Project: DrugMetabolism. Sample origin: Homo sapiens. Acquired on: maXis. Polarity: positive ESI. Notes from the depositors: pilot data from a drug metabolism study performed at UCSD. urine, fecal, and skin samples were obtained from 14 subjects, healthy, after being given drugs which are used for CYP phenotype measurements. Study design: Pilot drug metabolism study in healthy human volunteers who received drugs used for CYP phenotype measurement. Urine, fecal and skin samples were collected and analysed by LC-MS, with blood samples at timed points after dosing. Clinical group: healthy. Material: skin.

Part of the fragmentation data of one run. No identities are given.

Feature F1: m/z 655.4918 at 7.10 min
102.095:3 108.083:3 109.094:3 239.170:3 283.262:4 337.104:15 338.109:19 343.090:3 390.279:3 573.434:3 630.386:3 652.567:3 653.550:6 655.489:100

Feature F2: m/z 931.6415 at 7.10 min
81.065:9 177.108:14 178.125:10 221.134:10 265.167:18 283.174:12 283.270:23 309.281:61 737.502:12 927.633:18 928.634:19 929.149:24 929.651:16 931.631:100

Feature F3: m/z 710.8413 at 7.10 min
108.082:57 117.088:52 137.107:30 175.127:62 186.119:27 215.147:36 224.170:24 233.179:40 269.242:28 273.201:23 365.139:100 366.139:27 707.571:38 708.589:46

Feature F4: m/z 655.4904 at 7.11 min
269.236:2 281.248:2 283.262:3 309.271:2 311.145:2 337.105:12 338.108:7 345.148:2 389.292:2 652.551:2 653.420:3 653.532:2 653.739:2 655.492:100

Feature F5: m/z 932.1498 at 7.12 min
159.136:6 175.126:5 177.115:6 221.136:5 309.277:25 853.581:5 928.172:5 928.651:7 929.107:4 929.166:17 929.671:11 930.167:15 930.630:19 932.144:100

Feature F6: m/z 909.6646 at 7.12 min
99.074:25 101.092:35 108.080:60 115.072:22 117.087:61 175.133:100 204.155:33 229.144:24 233.178:91 262.202:23 283.263:35 291.222:33 349.255:21 378.778:22

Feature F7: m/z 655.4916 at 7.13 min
85.097:3 101.093:3 159.129:3 269.239:3 281.252:4 297.278:5 337.106:20 338.106:17 515.309:3 652.553:4 652.623:4 653.453:3 653.773:6 655.492:100

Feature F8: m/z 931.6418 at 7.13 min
101.091:3 117.089:3 217.175:4 223.079:3 273.180:7 309.279:11 310.285:4 447.291:5 563.377:4 853.599:3 928.645:4 929.167:15 929.674:17 931.645:100

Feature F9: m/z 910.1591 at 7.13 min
99.076:24 101.091:37 108.083:30 115.074:32 117.090:56 159.135:25 166.127:31 175.132:100 204.152:48 233.171:46 262.194:33 291.219:52 309.276:26 320.740:23

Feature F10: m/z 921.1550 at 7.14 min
101.091:59 117.088:57 186.124:72 215.142:93 244.165:100 273.188:77 360.249:48 389.267:46 447.289:56 563.385:45 679.463:45 737.497:52 795.543:51 853.584:47

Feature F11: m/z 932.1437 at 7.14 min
99.081:3 186.122:3 309.279:10 310.282:3 505.331:3 679.450:3 737.495:3 928.636:6 929.060:4 929.147:16 929.654:10 930.161:5 930.638:6 932.143:100

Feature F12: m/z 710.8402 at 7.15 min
101.093:19 108.083:26 115.071:17 117.089:33 137.104:24 166.126:33 175.133:59 195.145:19 204.158:18 215.149:22 233.174:46 365.135:100 707.578:39 708.588:19

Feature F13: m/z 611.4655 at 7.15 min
108.084:9 117.089:16 150.103:7 175.132:14 176.135:8 215.147:8 233.179:8 234.173:9 235.157:8 291.221:9 349.251:7 360.272:7 578.148:7 611.468:100

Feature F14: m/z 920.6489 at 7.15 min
101.093:42 117.088:33 157.118:32 175.131:44 186.124:48 215.143:43 244.165:47 273.187:57 302.210:100 505.334:33 563.376:38 621.421:35 853.584:34 917.122:36

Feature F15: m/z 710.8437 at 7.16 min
108.083:65 117.088:100 166.126:43 175.132:56 186.122:27 195.150:40 215.148:46 233.175:27 360.249:24 365.133:76 366.139:25 447.287:30 514.360:24 707.583:40

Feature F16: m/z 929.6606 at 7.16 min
117.089:28 159.136:24 177.109:38 186.125:27 233.180:23 273.178:24 309.277:100 310.283:56 447.294:24 679.463:24 737.494:39 926.952:30 927.935:31 929.669:30

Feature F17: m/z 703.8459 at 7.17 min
87.039:18 108.083:34 115.073:20 117.088:100 137.105:43 157.117:19 166.124:33 175.133:36 195.149:21 204.155:21 233.173:48 365.136:40 700.579:43 701.572:17

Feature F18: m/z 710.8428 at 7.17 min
81.027:35 99.079:33 108.081:57 117.086:58 137.107:31 157.117:37 166.128:65 175.130:75 215.154:37 217.182:31 233.177:53 365.137:100 447.286:36 707.584:47

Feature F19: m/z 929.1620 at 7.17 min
101.093:70 117.087:47 273.190:81 309.280:88 310.288:53 563.380:51 564.376:48 621.417:59 796.550:42 911.625:56 925.630:74 926.137:57 926.660:100 926.950:50

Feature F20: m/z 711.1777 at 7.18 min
99.077:27 101.092:29 117.088:100 137.103:36 166.124:28 175.133:53 186.122:38 195.150:35 233.173:68 253.845:25 365.136:28 563.379:30 708.586:25 709.595:45

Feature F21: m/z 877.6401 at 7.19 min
124.073:7 133.081:9 175.135:7 257.236:7 283.261:35 291.222:9 398.391:7 637.415:6 873.617:8 873.662:12 874.656:11 874.695:8 875.671:20 877.637:100

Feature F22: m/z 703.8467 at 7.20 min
87.039:32 101.091:22 108.082:45 115.070:20 117.089:100 133.083:19 137.109:22 166.125:25 175.133:54 204.152:16 233.176:62 291.216:24 365.137:58 700.575:17

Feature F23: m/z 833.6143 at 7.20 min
117.087:5 133.084:4 150.027:3 175.131:3 186.121:3 233.173:4 283.261:5 343.217:3 398.385:5 829.634:14 830.066:11 830.647:10 831.647:11 833.613:100

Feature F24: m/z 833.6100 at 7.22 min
117.091:4 175.127:3 241.213:4 269.260:4 323.156:3 397.383:4 829.586:10 829.638:14 830.098:9 830.582:5 830.650:19 831.645:23 831.719:4 833.612:100

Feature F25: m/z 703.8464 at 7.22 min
99.078:30 108.084:38 115.072:41 117.089:72 137.106:51 157.119:28 166.127:23 175.131:100 176.129:13 204.154:12 231.159:16 233.171:59 311.298:14 365.135:54

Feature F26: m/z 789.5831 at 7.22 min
101.096:3 115.071:3 175.133:6 217.174:3 244.163:3 309.281:3 371.229:3 398.393:4 447.296:3 679.453:3 785.605:9 786.621:6 787.622:13 789.586:100

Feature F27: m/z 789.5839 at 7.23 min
101.092:6 115.070:2 117.089:4 175.131:5 215.143:3 233.179:9 295.264:3 349.257:3 372.223:3 397.380:3 785.601:6 786.617:7 787.629:8 789.586:100

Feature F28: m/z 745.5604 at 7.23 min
117.087:18 137.107:5 157.114:5 175.131:22 176.134:5 185.114:5 186.122:6 196.154:5 204.149:5 224.168:5 233.177:5 295.266:8 743.598:22 745.559:100

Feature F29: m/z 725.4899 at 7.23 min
108.083:15 117.088:33 137.102:12 175.130:21 233.175:18 327.203:16 397.384:28 495.266:17 607.394:16 621.425:14 663.454:38 664.450:26 723.519:21 725.499:100

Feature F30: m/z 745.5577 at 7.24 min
99.076:4 101.091:3 115.076:4 117.088:10 137.105:3 157.119:3 159.135:5 175.131:7 215.155:3 233.174:6 291.219:4 743.532:3 743.594:10 745.558:100

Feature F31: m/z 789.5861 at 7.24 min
99.075:4 117.095:4 137.105:7 160.145:3 175.133:8 216.154:3 291.218:5 295.260:6 309.284:5 785.610:12 786.600:6 786.611:8 787.622:16 789.586:100

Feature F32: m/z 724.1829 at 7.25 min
108.083:42 117.086:31 215.147:30 233.175:30 327.202:63 397.385:85 495.274:29 551.327:33 607.390:57 608.391:27 663.454:100 686.426:28 721.608:38 722.588:28

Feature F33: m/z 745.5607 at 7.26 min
87.039:2 108.081:8 117.086:7 137.104:5 157.121:4 175.132:10 195.149:4 217.179:3 233.172:5 291.217:2 541.401:3 743.043:3 743.598:7 745.559:100

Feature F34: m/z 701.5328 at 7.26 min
99.075:15 101.092:8 108.083:18 115.072:10 117.088:24 137.103:10 166.125:8 175.132:27 204.155:5 233.175:19 283.261:5 291.214:8 699.576:10 701.532:100

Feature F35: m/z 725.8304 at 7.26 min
99.076:15 101.093:13 117.085:18 175.132:17 233.173:21 261.123:13 327.199:18 397.379:20 607.401:22 663.460:18 723.518:13 724.012:14 724.165:14 725.832:100

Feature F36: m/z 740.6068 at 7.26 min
99.076:39 117.087:99 137.104:35 157.122:52 175.133:98 195.147:32 273.192:37 328.200:30 331.228:32 397.385:100 467.308:33 621.423:32 679.467:41 740.617:80

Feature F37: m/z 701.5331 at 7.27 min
99.076:8 101.092:5 108.082:10 115.073:5 117.087:23 137.105:8 157.121:6 166.126:7 175.132:16 204.155:5 233.174:12 291.215:5 699.570:7 701.533:100

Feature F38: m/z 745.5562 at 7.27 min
99.076:3 115.071:5 117.087:16 137.102:6 166.126:11 175.132:16 204.151:4 224.174:3 295.258:6 736.818:3 741.601:5 742.597:8 743.602:10 745.559:100

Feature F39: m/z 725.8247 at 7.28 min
87.040:13 99.077:15 115.073:11 117.088:19 175.128:11 233.169:11 397.385:15 495.267:12 607.390:11 663.459:18 664.454:17 723.517:15 724.015:12 725.834:100

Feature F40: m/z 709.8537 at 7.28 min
87.040:40 108.083:57 117.088:88 137.105:66 166.125:97 175.130:94 195.147:55 195.802:35 233.175:76 234.833:34 244.166:35 254.191:34 365.137:100 366.140:41

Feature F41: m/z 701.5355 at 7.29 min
87.038:5 99.077:11 108.082:15 115.071:4 117.088:26 137.104:5 157.122:4 159.137:4 166.127:6 175.132:31 233.173:19 291.217:6 699.575:5 701.532:100

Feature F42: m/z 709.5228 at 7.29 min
108.084:46 115.072:27 117.088:55 137.105:64 166.123:29 175.132:39 176.134:27 195.145:31 215.149:58 233.175:59 365.136:100 389.250:26 505.344:27 707.576:39

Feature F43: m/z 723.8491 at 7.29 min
87.037:53 117.087:100 157.121:46 175.132:64 213.117:54 295.263:52 426.323:48 541.392:41 551.316:46 607.394:77 663.451:94 664.467:49 685.432:48 721.589:48

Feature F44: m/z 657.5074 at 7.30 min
85.099:2 89.065:2 99.078:1 163.094:1 175.133:1 254.971:1 335.194:1 407.317:2 445.303:1 653.569:1 654.522:1 654.758:1 655.552:3 657.506:100

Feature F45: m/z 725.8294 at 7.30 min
115.070:6 117.087:15 157.120:12 166.127:11 175.134:10 233.176:8 267.176:7 607.397:10 663.455:13 664.442:7 679.456:9 723.510:10 724.017:7 725.830:100

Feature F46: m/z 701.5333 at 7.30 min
87.039:31 99.076:23 101.094:7 108.083:29 115.072:18 117.088:76 137.105:28 157.121:15 159.137:6 166.126:7 175.130:59 195.147:12 233.171:25 701.535:100

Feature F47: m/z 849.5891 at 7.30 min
115.073:15 175.135:8 283.267:29 323.237:15 351.249:8 417.279:8 547.473:10 845.676:48 846.669:61 847.110:30 847.508:10 847.607:23 847.680:13 849.594:100

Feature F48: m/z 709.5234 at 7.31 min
101.093:27 108.083:46 115.072:28 117.088:51 137.105:39 175.131:46 186.125:26 215.150:38 224.170:26 233.174:50 365.137:100 505.341:23 621.420:24 707.578:34

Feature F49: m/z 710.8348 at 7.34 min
99.076:53 108.083:73 115.073:77 117.086:63 137.104:79 157.119:52 166.126:49 175.132:100 195.149:42 215.148:43 233.178:69 365.135:96 563.377:47 707.583:56

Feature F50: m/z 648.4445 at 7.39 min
186.122:5 249.068:5 291.226:4 337.104:100 338.114:8 646.501:3 648.441:21

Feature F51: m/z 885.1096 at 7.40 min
99.077:7 101.092:9 253.847:7 309.283:29 337.214:7 355.071:9 448.808:7 861.604:7 881.676:9 882.139:29 882.618:17 883.138:12 883.523:7 885.109:100

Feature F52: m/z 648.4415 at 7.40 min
233.175:7 337.105:100 338.113:10 371.246:3 437.268:4 648.441:66

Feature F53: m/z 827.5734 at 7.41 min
133.084:6 174.077:6 195.148:5 217.179:5 231.138:6 233.179:9 283.262:14 284.273:7 285.195:5 690.463:5 824.867:6 825.104:20 825.592:23 827.576:100

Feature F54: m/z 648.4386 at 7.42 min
233.175:4 337.106:100 338.110:10 648.441:45

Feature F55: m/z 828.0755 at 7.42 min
117.089:11 175.136:6 262.207:5 283.263:14 284.273:7 294.206:7 389.240:5 559.352:6 718.104:5 825.109:19 825.551:7 825.596:23 826.105:6 828.081:100

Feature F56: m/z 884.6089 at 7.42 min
97.100:5 117.090:4 271.167:4 309.271:5 827.597:7 852.126:4 874.111:4 876.389:4 880.610:5 881.286:6 881.670:6 882.142:8 882.674:5 884.607:100

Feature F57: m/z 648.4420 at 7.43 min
337.105:100 338.106:13 648.440:53

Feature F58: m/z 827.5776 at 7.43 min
99.076:4 111.001:4 175.094:4 233.170:4 283.265:6 330.919:5 807.164:4 823.558:4 823.662:4 824.658:5 825.092:9 825.217:5 825.583:7 827.576:100

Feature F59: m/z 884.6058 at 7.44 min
89.060:3 185.083:4 277.287:4 309.286:5 337.110:4 355.120:3 441.356:3 833.539:3 880.598:8 881.271:5 881.686:9 882.132:9 882.631:12 884.609:100

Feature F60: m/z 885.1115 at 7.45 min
155.086:3 183.007:3 309.290:6 310.281:6 335.919:3 445.207:4 514.363:4 591.103:3 867.271:3 881.656:4 882.131:11 882.644:9 883.126:3 885.110:100

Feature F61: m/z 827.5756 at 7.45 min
101.092:4 117.085:4 175.131:5 283.259:6 302.208:4 339.286:4 365.129:6 533.152:4 784.052:6 825.101:6 825.605:13 825.982:4 826.067:4 827.574:100

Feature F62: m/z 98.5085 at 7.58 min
82.991:10 87.000:100 88.960:9 90.945:20 92.996:9 96.006:86 97.007:26
